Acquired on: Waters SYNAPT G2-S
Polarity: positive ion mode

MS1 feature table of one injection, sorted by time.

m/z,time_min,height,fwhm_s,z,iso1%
112.052,4.15,1.2e2,93,-,-
256.892,4.15,9.0e1,14,-,-
166.959,4.17,3.8e2,105,-,-
134.039,4.17,1.7e2,19,-,-
158.972,4.17,1.0e2,39,-,-
190.943,4.19,1.8e2,11,-,-
414.272,4.19,1.5e2,32,-,-
336.864,4.19,1.5e2,17,-,-
172.979,4.19,1.2e2,20,-,-
156.889,4.19,1.2e2,9,-,-
154.967,4.19,1.1e2,11,-,-
196.918,4.19,1.0e2,16,-,-
150.027,4.19,9.6e1,13,-,-
231.895,4.20,9.9e1,11,-,-
224.927,4.20,9.2e1,6,-,-
191.918,4.22,1.4e2,30,-,-
176.980,4.22,1.4e2,13,-,-
212.016,4.22,1.1e2,33,-,-
275.890,4.22,1.0e2,21,-,-
171.977,4.22,1.0e2,78,-,-
186.008,4.22,9.7e1,10,-,-
313.903,4.24,1.2e2,37,-,-
150.915,4.24,9.6e1,12,-,-
187.094,4.24,9.5e1,16,-,-
173.002,4.24,8.7e1,15,-,-
430.243,4.24,8.4e1,24,-,-
194.939,4.25,1.4e2,6,-,-
245.183,4.25,1.3e2,6,-,-
148.019,4.25,1.2e2,10,-,-
277.123,4.25,1.0e2,10,-,-
282.221,4.25,1.0e2,13,-,-
157.083,4.27,2.6e2,58,-,-
284.205,4.27,1.9e2,13,-,-
189.946,4.27,1.5e2,10,-,-
175.131,4.27,1.4e2,13,-,-
318.052,4.27,1.2e2,38,-,-
162.939,4.27,1.2e2,6,-,-
296.842,4.27,1.1e2,37,-,-
239.149,4.30,3.3e2,15,-,-
277.104,4.30,2.8e2,23,-,-
